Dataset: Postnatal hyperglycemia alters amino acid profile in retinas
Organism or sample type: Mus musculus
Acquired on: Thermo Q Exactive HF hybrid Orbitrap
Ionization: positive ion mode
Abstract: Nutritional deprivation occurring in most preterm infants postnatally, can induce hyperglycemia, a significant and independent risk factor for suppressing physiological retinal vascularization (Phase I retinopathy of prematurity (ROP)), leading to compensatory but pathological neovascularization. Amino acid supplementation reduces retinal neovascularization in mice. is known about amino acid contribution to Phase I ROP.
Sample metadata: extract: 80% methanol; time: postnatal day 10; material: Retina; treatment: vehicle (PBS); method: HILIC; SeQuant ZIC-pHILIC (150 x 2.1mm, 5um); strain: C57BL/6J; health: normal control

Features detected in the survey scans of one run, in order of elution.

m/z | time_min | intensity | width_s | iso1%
84.0312 | 11.38 | 2.3e5 | 9 | -
503.0609 | 11.38 | 1.9e5 | 13 | -
156.0415 | 11.38 | 1.2e5 | 39 | -
251.1094 | 11.38 | 1.0e5 | 12 | -
92.0169 | 11.38 | 1.0e5 | 16 | -
395.0731 | 11.38 | 7.8e4 | 9 | -
112.0396 | 11.38 | 7.5e4 | 14 | -
145.0444 | 11.40 | 2.6e5 | 17 | -
169.0441 | 11.40 | 2.5e5 | 16 | -
168.0516 | 11.40 | 2.4e5 | 16 | -
377.0542 | 11.40 | 1.5e5 | 12 | -
751.0943 | 11.40 | 1.4e5 | 14 | -
502.0684 | 11.40 | 1.2e5 | 13 | -
143.0175 | 11.40 | 8.6e4 | 14 | -
127.9917 | 11.40 | 7.6e4 | 13 | -
152.0375 | 11.40 | 7.3e4 | 13 | -
772.1492 | 11.40 | 7.2e4 | 17 | -
808.1487 | 11.40 | 7.1e4 | 14 | -
115.4058 | 11.40 | 6.8e4 | 18 | -
645.1029 | 11.40 | 5.5e4 | 10 | -
647.1341 | 11.42 | 1.5e5 | 17 | -
397.1051 | 11.42 | 1.3e5 | 14 | -
558.1201 | 11.42 | 1.2e5 | 14 | -
85.0420 | 11.42 | 6.8e4 | 28 | -
904.7781 | 11.42 | 5.7e4 | 11 | -
213.0939 | 11.42 | 4.3e4 | 22 | -
107.0607 | 11.42 | 3.9e4 | 13 | -
191.0657 | 11.44 | 1.5e5 | 16 | -
179.0480 | 11.44 | 1.5e5 | 17 | -
146.5839 | 11.44 | 1.2e5 | 14 | -
189.0300 | 11.44 | 5.8e4 | 16 | -
147.5707 | 11.46 | 1.1e5 | 14 | -
216.0628 | 11.49 | 9.8e4 | 13 | -
258.0749 | 11.49 | 6.5e4 | 13 | -
454.1600 | 11.49 | 6.1e4 | 17 | -
130.1302 | 11.51 | 2.1e5 | 8 | -
384.1144 | 11.51 | 2.0e5 | 13 | -
129.9688 | 11.51 | 1.9e5 | 23 | -
358.1636 | 11.51 | 1.7e5 | 21 | -
648.1183 | 11.51 | 1.3e5 | 11 | -
146.5871 | 11.51 | 9.9e4 | 20 | -
147.5675 | 11.51 | 9.5e4 | 18 | -
225.0532 | 11.51 | 6.3e4 | 10 | -
773.1331 | 11.51 | 6.0e4 | 6 | -
130.4594 | 11.51 | 4.8e4 | 14 | -
129.6432 | 11.51 | 4.5e4 | 8 | -
130.1313 | 11.53 | 5.6e4 | 6 | -
100.0761 | 11.53 | 4.3e4 | 10 | -
523.1040 | 11.56 | 2.4e5 | 10 | -
84.0643 | 11.56 | 8.7e4 | 14 | -
131.0813 | 11.56 | 5.6e4 | 8 | -
425.0441 | 11.56 | 5.1e4 | 10 | -
174.1277 | 11.56 | 4.7e4 | 12 | -
175.0711 | 11.58 | 1.7e5 | 17 | -
85.0290 | 11.58 | 1.0e5 | 25 | -
294.1289 | 11.58 | 5.7e4 | 8 | -
132.1047 | 11.60 | 1.1e5 | 13 | -
361.1823 | 11.60 | 1.0e5 | 14 | -
131.0339 | 11.60 | 9.8e4 | 12 | -
88.1126 | 11.60 | 9.3e4 | 9 | -
876.1165 | 11.60 | 7.5e4 | 9 | -
330.1419 | 11.60 | 5.7e4 | 7 | -
87.0922 | 11.60 | 5.6e4 | 12 | -
359.1474 | 11.60 | 5.3e4 | 9 | -
136.0636 | 11.64 | 2.5e5 | 14 | -
89.0554 | 11.64 | 1.9e5 | 15 | -
155.0425 | 11.64 | 1.4e5 | 12 | -
87.0558 | 11.64 | 9.8e4 | 14 | -
295.1132 | 11.64 | 9.7e4 | 7 | -
559.1164 | 11.64 | 8.6e4 | 6 | -
491.1565 | 11.64 | 8.3e4 | 21 | -
434.1022 | 11.64 | 7.7e4 | 8 | -
107.0657 | 11.64 | 6.0e4 | 11 | -
226.0371 | 11.64 | 5.5e4 | 6 | -
456.0840 | 11.66 | 1.7e5 | 9 | -
87.0585 | 11.66 | 1.1e5 | 12 | -
315.1422 | 11.66 | 8.2e4 | 21 | -
153.0708 | 11.68 | 1.2e5 | 13 | -
183.7705 | 11.68 | 8.4e4 | 20 | -
100.5309 | 11.68 | 5.5e4 | 20 | -
514.1355 | 11.71 | 1.8e5 | 10 | -
184.7658 | 11.71 | 1.6e5 | 15 | -
331.1258 | 11.71 | 1.4e5 | 11 | -
353.0511 | 11.71 | 1.2e5 | 10 | -
170.0419 | 11.71 | 1.0e5 | 14 | -
428.1078 | 11.71 | 9.4e4 | 7 | -
628.3248 | 11.71 | 7.7e4 | 21 | -
279.2543 | 11.71 | 7.6e4 | 34 | -
359.1210 | 11.71 | 6.6e4 | 13 | -
133.8430 | 11.71 | 6.5e4 | 40 | -
79.0423 | 11.71 | 5.9e4 | 20 | -
69.8137 | 11.71 | 4.5e4 | 11 | -
367.2650 | 11.73 | 1.9e5 | 13 | -
183.3839 | 11.73 | 1.7e5 | 17 | -
177.1060 | 11.73 | 1.6e5 | 16 | -
183.3878 | 11.73 | 1.5e5 | 19 | -
207.0583 | 11.73 | 1.4e5 | 17 | -
198.0366 | 11.73 | 1.1e5 | 16 | -
184.3750 | 11.73 | 1.0e5 | 14 | -
513.1389 | 11.73 | 6.1e4 | 15 | -
133.8432 | 11.73 | 6.0e4 | 18 | -
419.3149 | 11.73 | 5.2e4 | 20 | -
736.3001 | 11.73 | 4.9e4 | 17 | -
88.3578 | 11.73 | 4.9e4 | 13 | -
78.2678 | 11.73 | 4.5e4 | 16 | -
87.0591 | 11.76 | 2.4e5 | 18 | -
86.0747 | 11.76 | 2.2e5 | 18 | -
127.0866 | 11.76 | 1.3e5 | 11 | -
339.1423 | 11.76 | 8.8e4 | 18 | -
371.0862 | 11.76 | 8.2e4 | 6 | -
183.8472 | 11.76 | 7.1e4 | 17 | -
286.5967 | 11.76 | 6.7e4 | 10 | -
221.1128 | 11.76 | 6.0e4 | 12 | -
307.5747 | 11.76 | 6.0e4 | 17 | -
492.1537 | 11.76 | 5.8e4 | 6 | -
69.8132 | 11.76 | 4.7e4 | 41 | -
82.0657 | 11.78 | 1.9e5 | 17 | -
263.0497 | 11.78 | 1.8e5 | 31 | -
185.1228 | 11.78 | 1.7e5 | 14 | -
184.7613 | 11.78 | 1.4e5 | 20 | -
222.0287 | 11.78 | 1.3e5 | 18 | -
572.1874 | 11.78 | 9.9e4 | 7 | -
339.1074 | 11.78 | 9.5e4 | 15 | -
480.6537 | 11.78 | 7.1e4 | 9 | -
892.2808 | 11.78 | 5.7e4 | 11 | -
159.0479 | 11.78 | 4.2e4 | 13 | -
115.4056 | 11.78 | 3.9e4 | 15 | -
104.3636 | 11.78 | 3.9e4 | 13 | -
81.0454 | 11.78 | 3.7e4 | 36 | -
449.0876 | 11.80 | 9.2e4 | 11 | -
536.1171 | 11.80 | 8.3e4 | 13 | -
249.0532 | 11.80 | 7.8e4 | 15 | -
264.0540 | 11.80 | 7.0e4 | 31 | -
382.1056 | 11.80 | 6.7e4 | 11 | -
461.6213 | 11.80 | 6.5e4 | 9 | -
133.0737 | 11.80 | 4.4e4 | 15 | -
287.1361 | 11.82 | 2.1e5 | 11 | -
560.0791 | 11.82 | 1.8e5 | 15 | -
68.0502 | 11.82 | 1.7e5 | 18 | -
140.0106 | 11.82 | 1.7e5 | 30 | -
118.0864 | 11.82 | 1.4e5 | 21 | -
120.1020 | 11.82 | 1.1e5 | 14 | -
194.0842 | 11.82 | 1.1e5 | 52 | -
353.4288 | 11.82 | 8.2e4 | 12 | -
860.5796 | 11.82 | 7.5e4 | 13 | -
298.0894 | 11.82 | 7.2e4 | 8 | -
308.5786 | 11.82 | 6.0e4 | 7 | -
88.3574 | 11.82 | 5.1e4 | 45 | -
172.1525 | 11.82 | 4.9e4 | 10 | -
71.0735 | 11.82 | 3.4e4 | 11 | -
104.0328 | 11.84 | 1.2e5 | 7 | -
284.0320 | 11.84 | 1.1e5 | 20 | -
336.5763 | 11.84 | 8.0e4 | 11 | -
226.1968 | 11.84 | 6.2e4 | 28 | -
104.1087 | 11.87 | 1.7e5 | 15 | -
184.2481 | 11.89 | 9.3e4 | 19 | -
157.0606 | 11.89 | 6.8e4 | 14 | -
162.1124 | 11.89 | 3.9e4 | 96 | -
116.0345 | 11.91 | 2.3e5 | 15 | -
378.0684 | 11.91 | 2.2e5 | 10 | -
339.0922 | 11.91 | 2.0e5 | 10 | -
421.1104 | 11.91 | 1.4e5 | 8 | -
361.0742 | 11.91 | 1.1e5 | 10 | -
335.1143 | 11.91 | 9.0e4 | 15 | -
249.0952 | 11.91 | 8.6e4 | 10 | -
351.1092 | 11.91 | 7.0e4 | 13 | -
98.0605 | 11.91 | 6.7e4 | 16 | -
285.1187 | 11.91 | 6.0e4 | 7 | -
288.1186 | 11.91 | 5.9e4 | 13 | -
443.0922 | 11.91 | 5.3e4 | 4 | -
144.0654 | 11.94 | 1.8e5 | 14 | -
611.1030 | 11.94 | 9.4e4 | 13 | 23
175.0714 | 11.94 | 6.4e4 | 14 | -
259.0588 | 11.94 | 4.5e4 | 11 | -
436.0741 | 11.94 | 4.3e4 | 8 | -
74.0243 | 11.96 | 2.5e5 | 13 | -
306.0579 | 11.96 | 1.9e5 | 10 | -
178.0088 | 11.96 | 1.3e5 | 13 | -
156.0267 | 11.96 | 1.2e5 | 10 | -
356.0864 | 11.96 | 9.2e4 | 11 | -
111.0556 | 11.96 | 7.0e4 | 34 | -
190.0475 | 11.96 | 7.0e4 | 13 | -
210.0869 | 11.96 | 6.0e4 | 13 | -
228.1106 | 11.96 | 5.7e4 | 14 | -
302.0630 | 11.96 | 5.4e4 | 11 | -
191.1638 | 11.96 | 3.5e4 | 14 | -
438.2012 | 11.96 | 3.5e4 | 9 | -
138.0518 | 11.96 | 3.3e4 | 7 | -
364.0632 | 11.96 | 3.3e4 | 10 | -
147.1084 | 11.96 | 3.2e4 | 24 | -
195.0027 | 11.99 | 2.6e5 | 13 | -
310.1126 | 11.99 | 1.1e5 | 13 | -
340.0276 | 11.99 | 9.3e4 | 14 | -
633.0849 | 11.99 | 4.5e4 | 10 | -
163.0710 | 11.99 | 4.0e4 | 16 | -
166.0862 | 11.99 | 3.6e4 | 153 | -
181.1087 | 11.99 | 3.6e4 | 10 | -
97.0766 | 11.99 | 2.9e4 | 40 | -
125.0824 | 11.99 | 2.8e4 | 435 | -
141.1384 | 11.99 | 2.8e4 | 14 | -
74.0855 | 11.99 | 2.4e4 | 60 | -
531.1357 | 11.99 | 2.1e4 | 7 | -
134.0733 | 12.01 | 1.2e5 | 11 | -
124.0871 | 12.01 | 1.2e5 | 442 | -
248.0525 | 12.01 | 8.9e4 | 13 | -
271.1031 | 12.01 | 8.7e4 | 11 | -
190.1071 | 12.01 | 7.6e4 | 261 | -
118.0865 | 12.01 | 7.3e4 | 92 | -
253.0078 | 12.01 | 5.8e4 | 12 | -
423.0741 | 12.01 | 3.6e4 | 9 | -
77.0370 | 12.01 | 3.3e4 | 13 | -
160.0967 | 12.01 | 3.2e4 | 176 | -
595.7227 | 12.01 | 2.7e4 | 10 | -
272.9798 | 12.01 | 2.6e4 | 9 | -
301.1267 | 12.01 | 2.6e4 | 10 | -
117.0661 | 12.03 | 2.3e5 | 13 | -
450.0182 | 12.03 | 2.3e5 | 16 | 14
214.0905 | 12.03 | 2.3e5 | 77 | -
76.0278 | 12.03 | 1.5e5 | 11 | -
431.1189 | 12.03 | 1.2e5 | 10 | -
170.0921 | 12.03 | 5.4e4 | 33 | -
216.0046 | 12.03 | 5.1e4 | 9 | -
214.0988 | 12.03 | 4.6e4 | 22 | -
410.0582 | 12.03 | 4.5e4 | 9 | -
111.0920 | 12.03 | 4.5e4 | 16 | -
453.1006 | 12.03 | 4.3e4 | 10 | -
172.0714 | 12.03 | 4.2e4 | 11 | -
665.0744 | 12.03 | 4.1e4 | 10 | -
530.0912 | 12.03 | 3.8e4 | 21 | -
248.1124 | 12.03 | 3.4e4 | 7 | -
216.9846 | 12.03 | 3.4e4 | 9 | -
294.0399 | 12.03 | 3.3e4 | 14 | -
114.0609 | 12.03 | 3.2e4 | 16 | -
93.0453 | 12.03 | 3.2e4 | 16 | -
388.0765 | 12.03 | 2.5e4 | 6 | -
136.0618 | 12.06 | 2.0e5 | 53 | -
212.0425 | 12.06 | 1.6e5 | 4 | -
198.0523 | 12.06 | 1.2e5 | 16 | -
400.0749 | 12.06 | 1.0e5 | 12 | -
92.0470 | 12.06 | 9.5e4 | 21 | -
246.0791 | 12.06 | 9.1e4 | 28 | -
458.0804 | 12.06 | 9.1e4 | 12 | -
643.0923 | 12.06 | 8.8e4 | 12 | -
278.0630 | 12.06 | 5.6e4 | 12 | -
164.0846 | 12.06 | 5.1e4 | 52 | -
427.1509 | 12.06 | 4.5e4 | 11 | -
506.0139 | 12.06 | 4.0e4 | 20 | -
472.0004 | 12.06 | 3.4e4 | 16 | -
150.0760 | 12.06 | 2.7e4 | 14 | -
254.0186 | 12.06 | 2.5e4 | 7 | -
219.0972 | 12.06 | 2.3e4 | 14 | -
276.1661 | 12.06 | 2.3e4 | 10 | -
320.0368 | 12.06 | 2.2e4 | 11 | -
110.0274 | 12.06 | 2.2e4 | 22 | -
540.0987 | 12.08 | 7.5e4 | 12 | -
156.1115 | 12.08 | 7.3e4 | 27 | -
562.0810 | 12.08 | 5.8e4 | 13 | -
157.0737 | 12.08 | 4.8e4 | 56 | -
249.1077 | 12.08 | 4.3e4 | 16 | -
328.1247 | 12.08 | 4.0e4 | 13 | -
375.1981 | 12.08 | 3.5e4 | 14 | -
175.1076 | 12.08 | 3.3e4 | 13 | -
213.0930 | 12.08 | 2.5e4 | 15 | -
106.0698 | 12.10 | 1.1e5 | 15 | -
106.0310 | 12.10 | 6.3e4 | 14 | -
260.0265 | 12.10 | 5.1e4 | 14 | -
109.0539 | 12.10 | 4.0e4 | 14 | -
263.0733 | 12.13 | 1.6e5 | 22 | -
258.1179 | 12.13 | 6.6e4 | 24 | -
309.1286 | 12.13 | 6.0e4 | 20 | -
187.0185 | 12.13 | 4.9e4 | 14 | -
434.0926 | 12.13 | 4.1e4 | 8 | -
86.0647 | 12.13 | 3.9e4 | 14 | -
210.0970 | 12.13 | 3.2e4 | 28 | -
100.0221 | 12.13 | 2.3e4 | 18 | -
774.0543 | 12.13 | 2.2e4 | 16 | -
491.1190 | 12.13 | 2.1e4 | 11 | -
146.0270 | 12.15 | 2.2e5 | 15 | -
430.0855 | 12.15 | 1.8e5 | 11 | 12
97.0289 | 12.15 | 1.7e5 | 14 | -
318.1768 | 12.15 | 9.9e4 | 15 | 19
508.1092 | 12.15 | 8.1e4 | 15 | -
150.0340 | 12.15 | 6.9e4 | 18 | -
150.0136 | 12.15 | 6.7e4 | 16 | -
212.1503 | 12.15 | 6.3e4 | 24 | -
132.0656 | 12.15 | 5.7e4 | 26 | -
671.0609 | 12.15 | 5.6e4 | 11 | -
164.0915 | 12.15 | 5.1e4 | 15 | -
752.0720 | 12.15 | 4.7e4 | 10 | -
713.1314 | 12.15 | 4.3e4 | 13 | -
107.0473 | 12.15 | 3.7e4 | 10 | -
954.1072 | 12.15 | 3.6e4 | 11 | -
213.0943 | 12.15 | 3.2e4 | 10 | -
425.0019 | 12.15 | 3.0e4 | 17 | -
168.0654 | 12.15 | 2.7e4 | 18 | -
345.1401 | 12.15 | 2.5e4 | 11 | -
395.1088 | 12.15 | 2.3e4 | 13 | -
235.9126 | 12.18 | 3.6e4 | 44 | -
114.0553 | 12.20 | 4.7e4 | 13 | -
252.1074 | 12.20 | 4.2e4 | 16 | -
275.0522 | 12.20 | 3.6e4 | 17 | -
233.9144 | 12.20 | 3.3e4 | 11 | -
158.1538 | 12.22 | 9.2e4 | 29 | -
277.1157 | 12.22 | 4.5e4 | 11 | -
276.0346 | 12.22 | 3.6e4 | 17 | -
172.1160 | 12.22 | 3.2e4 | 170 | -
259.0921 | 12.22 | 3.0e4 | 12 | -
164.0552 | 12.22 | 2.9e4 | 12 | -
188.0552 | 12.22 | 2.6e4 | 11 | -
649.0786 | 12.22 | 2.3e4 | 8 | -
116.0709 | 12.24 | 2.0e5 | 35 | -
298.1007 | 12.24 | 1.7e5 | 18 | 10
177.1000 | 12.24 | 9.5e4 | 15 | -
369.0065 | 12.24 | 8.1e4 | 18 | -
70.0658 | 12.24 | 6.0e4 | 16 | -
214.0141 | 12.24 | 4.8e4 | 16 | -
422.0357 | 12.24 | 4.4e4 | 15 | -
115.0869 | 12.24 | 4.0e4 | 15 | -
511.0965 | 12.24 | 4.0e4 | 15 | -
133.0972 | 12.24 | 4.0e4 | 15 | -
432.2198 | 12.24 | 3.5e4 | 13 | -
200.1026 | 12.24 | 3.4e4 | 13 | -
305.1451 | 12.24 | 3.4e4 | 14 | -
216.0142 | 12.24 | 3.0e4 | 13 | -
431.0722 | 12.24 | 3.0e4 | 15 | -
405.0089 | 12.24 | 2.6e4 | 12 | -
290.0198 | 12.24 | 2.5e4 | 12 | -
536.0791 | 12.24 | 2.4e4 | 8 | -
147.9836 | 12.24 | 2.4e4 | 61 | -
630.0713 | 12.26 | 1.7e5 | 16 | 20
234.0247 | 12.26 | 8.3e4 | 16 | -
138.0549 | 12.26 | 5.8e4 | 19 | -
81.0454 | 12.26 | 3.0e4 | 234 | -
276.0374 | 12.26 | 2.9e4 | 9 | -
186.0775 | 12.31 | 1.1e5 | 11 | -
156.0421 | 12.31 | 4.8e4 | 9 | -
96.0450 | 12.31 | 2.7e4 | 21 | -
615.1547 | 12.33 | 1.4e5 | 14 | 21
336.1397 | 12.33 | 1.2e5 | 12 | 11
260.0527 | 12.33 | 9.5e4 | 14 | -
324.0587 | 12.33 | 9.0e4 | 14 | -
652.0528 | 12.33 | 7.3e4 | 12 | 18
162.9977 | 12.33 | 5.9e4 | 11 | -
239.0310 | 12.33 | 4.7e4 | 15 | -
443.1342 | 12.33 | 4.2e4 | 15 | -
257.0417 | 12.33 | 4.0e4 | 12 | -
184.9797 | 12.33 | 3.8e4 | 11 | -
227.0635 | 12.33 | 2.7e4 | 29 | -
292.1023 | 12.33 | 2.7e4 | 21 | -
504.1799 | 12.33 | 2.5e4 | 10 | -
220.0665 | 12.33 | 2.4e4 | 15 | -
214.0585 | 12.33 | 2.2e4 | 11 | -
360.1497 | 12.35 | 6.4e4 | 23 | -
297.0343 | 12.35 | 4.6e4 | 15 | -
637.1366 | 12.35 | 4.3e4 | 11 | -
674.0349 | 12.35 | 2.3e4 | 11 | -
193.0081 | 12.35 | 2.2e4 | 14 | -
246.1557 | 12.38 | 7.8e4 | 14 | -
282.0346 | 12.38 | 3.3e4 | 14 | -
171.0052 | 12.38 | 2.9e4 | 10 | -
358.1216 | 12.40 | 1.7e5 | 12 | 12
176.0667 | 12.40 | 1.6e5 | 14 | -
250.0931 | 12.40 | 1.1e5 | 21 | 12
241.1292 | 12.40 | 5.4e4 | 14 | -
298.0964 | 12.40 | 5.2e4 | 21 | -
398.9991 | 12.40 | 3.3e4 | 14 | -
191.0660 | 12.42 | 1.6e5 | 15 | -
332.1562 | 12.42 | 4.6e4 | 18 | -
284.0849 | 12.42 | 2.1e4 | 22 | -
213.0479 | 12.47 | 7.5e4 | 14 | -
169.9857 | 12.47 | 3.7e4 | 19 | -
399.0029 | 12.47 | 2.2e4 | 13 | -
365.1052 | 12.49 | 1.7e5 | 18 | 13
371.0360 | 12.49 | 1.6e5 | 13 | 8
137.0459 | 12.49 | 1.4e5 | 15 | -
146.1652 | 12.49 | 5.9e4 | 25 | -
178.0586 | 12.49 | 5.7e4 | 15 | -
255.0642 | 12.49 | 5.4e4 | 14 | -
149.0557 | 12.49 | 5.1e4 | 15 | -
393.0180 | 12.49 | 4.7e4 | 11 | -
228.0369 | 12.49 | 3.3e4 | 18 | -
160.1807 | 12.49 | 2.3e4 | 22 | -
255.0084 | 12.52 | 1.1e5 | 13 | -
450.1580 | 12.52 | 7.0e4 | 13 | 24
89.1080 | 12.52 | 4.9e4 | 25 | -
196.9794 | 12.52 | 3.7e4 | 13 | -
193.0945 | 12.52 | 3.2e4 | 17 | -
260.0737 | 12.52 | 3.2e4 | 13 | -
137.9839 | 12.52 | 3.2e4 | 18 | -
168.9459 | 12.52 | 3.1e4 | 13 | -
276.1663 | 12.52 | 2.9e4 | 17 | -
236.9977 | 12.52 | 2.6e4 | 14 | -
169.0583 | 12.52 | 2.3e4 | 18 | -
253.0080 | 12.54 | 9.7e4 | 13 | -
231.0261 | 12.54 | 5.9e4 | 13 | -
248.0526 | 12.54 | 4.9e4 | 30 | -
274.9898 | 12.54 | 3.2e4 | 11 | -
105.1027 | 12.54 | 2.5e4 | 21 | -
257.0740 | 12.54 | 2.1e4 | 14 | -
218.1497 | 12.56 | 8.1e4 | 18 | -
